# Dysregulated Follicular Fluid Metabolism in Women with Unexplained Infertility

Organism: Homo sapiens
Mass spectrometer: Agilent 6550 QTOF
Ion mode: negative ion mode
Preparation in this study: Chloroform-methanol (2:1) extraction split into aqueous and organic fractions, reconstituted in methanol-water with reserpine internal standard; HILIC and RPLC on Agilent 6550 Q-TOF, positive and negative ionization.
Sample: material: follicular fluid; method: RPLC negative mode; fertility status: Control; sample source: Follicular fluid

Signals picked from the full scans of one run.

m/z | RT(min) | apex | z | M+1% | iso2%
122.8929 | 19.86 | 5.9e2 | - | - | -
218.9860 | 19.86 | 5.8e2 | - | - | -
154.9920 | 19.86 | 4.0e2 | - | - | -
226.9920 | 19.86 | 2.6e2 | - | - | -
313.8769 | 19.88 | 3.1e2 | - | - | -
128.0329 | 19.88 | 2.6e2 | - | - | -
158.9468 | 19.92 | 7.2e2 | - | - | -
242.9854 | 19.92 | 6.8e2 | - | - | -
192.8822 | 19.92 | 6.6e2 | - | - | -
280.9824 | 19.92 | 5.1e2 | - | - | -
202.7986 | 19.92 | 4.2e2 | - | - | -
232.9208 | 19.93 | 9.8e2 | - | - | -
217.8479 | 19.93 | 8.2e2 | - | - | -
176.9161 | 19.93 | 7.2e2 | - | - | -
264.7807 | 19.93 | 5.5e2 | - | - | -
408.8977 | 19.93 | 4.6e2 | - | - | -
216.9202 | 19.93 | 4.0e2 | - | - | -
314.8772 | 19.95 | 8.6e2 | - | - | -
180.9846 | 19.95 | 5.1e2 | - | - | -
407.9003 | 19.97 | 6.1e2 | - | - | -
237.0897 | 19.97 | 5.8e2 | - | - | -
116.9479 | 19.97 | 4.8e2 | - | - | -
155.9091 | 19.97 | 4.7e2 | - | - | -
310.8792 | 19.97 | 3.9e2 | - | - | -
252.8958 | 19.97 | 2.7e2 | - | - | -
224.9959 | 19.98 | 4.0e2 | - | - | -
300.9914 | 19.98 | 3.9e2 | - | - | -
250.8943 | 19.98 | 3.7e2 | - | - | -
127.8690 | 19.98 | 3.3e2 | - | - | -
308.9964 | 19.98 | 2.9e2 | - | - | -
232.9234 | 20.02 | 1.0e3 | - | - | -
258.8162 | 20.02 | 4.9e2 | - | - | -
222.8392 | 20.02 | 4.9e2 | - | - | -
258.7624 | 20.02 | 4.6e2 | - | - | -
204.9888 | 20.03 | 5.6e2 | - | - | -
202.8262 | 20.03 | 2.9e2 | - | - | -
136.8618 | 20.05 | 5.4e2 | - | - | -
312.8816 | 20.07 | 8.4e2 | - | - | -
130.9913 | 20.07 | 6.4e2 | - | - | -
218.9273 | 20.07 | 5.7e2 | - | - | -
212.8919 | 20.07 | 5.4e2 | - | - | -
268.9091 | 20.07 | 4.8e2 | - | - | -
348.8829 | 20.10 | 5.6e2 | - | - | -
202.9578 | 20.10 | 3.9e2 | - | - | -
228.9884 | 20.10 | 3.6e2 | - | - | -
232.9831 | 20.10 | 3.5e2 | - | - | -
282.9811 | 20.10 | 3.5e2 | - | - | -
228.8573 | 20.14 | 4.3e2 | - | - | -
190.8865 | 20.14 | 3.5e2 | - | - | -
126.9023 | 20.15 | 4.0e2 | - | - | -
230.9001 | 20.15 | 3.5e2 | - | - | -
177.8421 | 20.17 | 5.6e2 | - | - | -
280.9821 | 20.17 | 4.6e2 | - | - | -
132.8676 | 20.19 | 1.7e3 | - | - | -
260.7862 | 20.19 | 3.3e2 | - | - | -
190.8907 | 20.20 | 3.5e2 | - | - | -
112.9213 | 20.22 | 3.6e2 | - | - | -
310.9129 | 20.22 | 3.3e2 | - | - | -
310.8801 | 20.24 | 5.3e2 | - | - | -
268.8008 | 20.24 | 5.2e2 | - | - | -
217.8490 | 20.25 | 6.1e2 | - | - | -
408.8976 | 20.29 | 4.3e2 | - | - | -
236.9284 | 20.29 | 4.2e2 | - | - | -
222.8426 | 20.30 | 5.0e2 | - | - | -
202.8007 | 20.30 | 4.6e2 | - | - | -
237.0865 | 20.30 | 4.4e2 | - | - | -
192.8839 | 20.32 | 6.8e2 | - | - | -
258.8183 | 20.32 | 5.6e2 | - | - | -
216.9889 | 20.32 | 5.1e2 | - | - | -
266.7920 | 20.32 | 4.9e2 | - | - | -
313.8772 | 20.32 | 3.4e2 | - | - | -
144.9439 | 20.34 | 4.9e2 | - | - | -
254.7683 | 20.34 | 4.7e2 | - | - | -
130.9912 | 20.34 | 4.0e2 | - | - | -
214.9947 | 20.34 | 3.9e2 | - | - | -
266.9828 | 20.34 | 2.7e2 | - | - | -
348.8875 | 20.35 | 5.0e2 | - | - | -
170.9863 | 20.35 | 4.7e2 | - | - | -
184.9489 | 20.35 | 4.1e2 | - | - | -
311.8804 | 20.35 | 3.9e2 | - | - | -
308.9948 | 20.35 | 3.5e2 | - | - | -
253.8240 | 20.37 | 4.5e2 | - | - | -
166.9911 | 20.37 | 3.4e2 | - | - | -
208.9317 | 20.40 | 1.3e3 | - | - | -
312.9088 | 20.40 | 3.8e2 | - | - | -
198.9540 | 20.42 | 6.8e2 | - | - | -
163.0002 | 20.42 | 5.3e2 | - | - | -
254.9846 | 20.42 | 4.1e2 | - | - | -
348.8828 | 20.44 | 4.2e2 | - | - | -
260.7863 | 20.44 | 4.0e2 | - | - | -
256.8180 | 20.48 | 3.9e2 | - | - | -
168.9469 | 20.48 | 3.6e2 | - | - | -
154.9487 | 20.50 | 7.8e2 | - | - | -
177.8431 | 20.50 | 4.9e2 | - | - | -
114.9534 | 20.50 | 3.4e2 | - | - | -
234.9298 | 20.52 | 1.2e3 | - | - | -
170.9448 | 20.52 | 6.2e2 | - | - | -
268.9128 | 20.52 | 4.7e2 | - | - | -
264.9897 | 20.52 | 4.3e2 | - | - | -
179.8411 | 20.53 | 7.3e2 | - | - | -
